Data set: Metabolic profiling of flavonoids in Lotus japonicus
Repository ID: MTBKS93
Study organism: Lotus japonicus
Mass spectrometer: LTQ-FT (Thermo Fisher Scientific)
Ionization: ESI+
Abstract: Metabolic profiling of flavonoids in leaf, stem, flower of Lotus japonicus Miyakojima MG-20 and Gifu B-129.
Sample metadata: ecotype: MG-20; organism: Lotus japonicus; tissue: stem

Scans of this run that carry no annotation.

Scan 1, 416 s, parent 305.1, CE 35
- 125.1 | 9%
- 143.1 | 100%
- 144.2 | 7%

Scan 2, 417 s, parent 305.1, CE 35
- 125.1 | 10%
- 143.0 | 100%
- 144.1 | 7%

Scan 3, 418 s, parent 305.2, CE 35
- 125.1 | 8%
- 143.0 | 100%
- 144.1 | 6%

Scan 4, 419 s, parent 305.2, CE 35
- 125.1 | 8%
- 143.1 | 100%
- 144.1 | 7%

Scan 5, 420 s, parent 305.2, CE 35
- 125.1 | 8%
- 143.0 | 100%
- 144.0 | 6%

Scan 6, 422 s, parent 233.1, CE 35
- 84.1 | 16%
- 143.0 | 11%
- 144.2 | 47%
- 157.1 | 25%
- 174.2 | 56%
- 187.2 | 17%
- 188.2 | 20%
- 189.2 | 23%
- 209.1 | 11%
- 213.2 | 22%
- 214.1 | 100%
- 215.1 | 84%
- 216.0 | 21%
- 225.0 | 11%

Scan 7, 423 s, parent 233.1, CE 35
- 84.0 | 9%
- 139.1 | 12%
- 144.2 | 29%
- 157.1 | 13%
- 174.1 | 24%
- 185.7 | 6%
- 187.1 | 8%
- 189.0 | 14%
- 192.7 | 16%
- 201.1 | 18%
- 213.4 | 11%
- 214.2 | 100%
- 215.2 | 67%
- 225.4 | 7%

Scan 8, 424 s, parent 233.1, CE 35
- 139.0 | 42%
- 144.1 | 42%
- 157.2 | 28%
- 172.3 | 14%
- 174.3 | 51%
- 186.1 | 15%
- 187.1 | 68%
- 189.2 | 15%
- 201.1 | 21%
- 211.4 | 17%
- 213.2 | 53%
- 214.1 | 91%
- 215.2 | 100%
- 223.1 | 18%

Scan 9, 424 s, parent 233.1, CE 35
- 101.0 | 5%
- 114.0 | 20%
- 119.1 | 4%
- 139.1 | 5%
- 144.1 | 6%
- 157.1 | 8%
- 174.2 | 7%
- 186.2 | 4%
- 187.2 | 12%
- 189.0 | 7%
- 214.1 | 100%
- 215.1 | 52%
- 223.8 | 4%
- 225.3 | 4%

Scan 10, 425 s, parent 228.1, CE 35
- 169.1 | 100%
- 170.1 | 9%
- 193.0 | 14%
- 210.7 | 4%

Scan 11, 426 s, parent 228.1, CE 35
- 169.1 | 100%
- 170.2 | 10%

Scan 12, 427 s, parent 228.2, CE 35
- 169.1 | 100%
- 170.1 | 8%

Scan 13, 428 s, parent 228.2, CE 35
- 169.1 | 100%
- 170.2 | 9%

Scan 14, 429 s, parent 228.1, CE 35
- 169.1 | 100%
- 170.2 | 8%

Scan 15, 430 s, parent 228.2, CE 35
- 169.1 | 100%
- 170.1 | 10%

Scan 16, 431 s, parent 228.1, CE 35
- 169.1 | 100%
- 170.2 | 8%

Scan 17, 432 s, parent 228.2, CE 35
- 169.1 | 100%
- 170.1 | 9%

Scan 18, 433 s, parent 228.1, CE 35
- 169.1 | 100%
- 170.1 | 10%

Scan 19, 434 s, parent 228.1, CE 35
- 169.1 | 100%
- 170.1 | 8%

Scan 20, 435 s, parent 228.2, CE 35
- 169.1 | 100%
- 170.1 | 10%

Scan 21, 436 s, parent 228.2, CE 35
- 169.1 | 100%
- 170.1 | 9%

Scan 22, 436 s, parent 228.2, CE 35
- 169.1 | 100%
- 170.2 | 9%

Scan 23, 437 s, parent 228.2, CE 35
- 169.1 | 100%
- 170.2 | 8%

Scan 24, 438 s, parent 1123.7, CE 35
- 994.5 | 7%
- 995.5 | 4%
- 1037.7 | 3%
- 1065.6 | 100%
- 1066.6 | 58%
- 1067.6 | 19%
- 1095.6 | 4%
- 1105.6 | 23%
- 1106.6 | 18%
- 1107.7 | 5%

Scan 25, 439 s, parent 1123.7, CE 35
- 994.6 | 6%
- 995.6 | 4%
- 1037.6 | 3%
- 1065.6 | 100%
- 1066.6 | 63%
- 1067.6 | 19%
- 1095.6 | 4%
- 1105.6 | 22%
- 1106.6 | 17%
- 1107.7 | 4%

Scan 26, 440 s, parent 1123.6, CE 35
- 994.5 | 7%
- 995.5 | 4%
- 1037.6 | 3%
- 1065.7 | 100%
- 1066.6 | 61%
- 1067.7 | 18%
- 1095.8 | 3%
- 1105.6 | 25%
- 1106.7 | 17%
- 1107.8 | 6%

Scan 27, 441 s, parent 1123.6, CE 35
- 994.5 | 6%
- 995.7 | 5%
- 1037.5 | 4%
- 1065.6 | 100%
- 1066.6 | 53%
- 1067.6 | 17%
- 1095.6 | 3%
- 1105.6 | 23%
- 1106.6 | 14%
- 1107.7 | 4%

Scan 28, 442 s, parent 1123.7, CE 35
- 863.4 | 3%
- 994.5 | 6%
- 995.6 | 5%
- 1037.7 | 3%
- 1065.7 | 100%
- 1066.7 | 62%
- 1067.7 | 21%
- 1105.6 | 24%
- 1106.7 | 15%
- 1107.6 | 5%

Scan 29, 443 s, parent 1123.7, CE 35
- 994.6 | 7%
- 995.6 | 3%
- 1037.7 | 3%
- 1065.6 | 100%
- 1066.6 | 61%
- 1067.6 | 19%
- 1095.6 | 4%
- 1105.6 | 24%
- 1106.7 | 18%
- 1107.7 | 5%

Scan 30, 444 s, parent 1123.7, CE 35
- 994.6 | 7%
- 995.5 | 4%
- 1037.7 | 4%
- 1065.6 | 100%
- 1066.6 | 66%
- 1067.7 | 20%
- 1095.4 | 3%
- 1105.6 | 25%
- 1106.7 | 16%
- 1107.6 | 5%
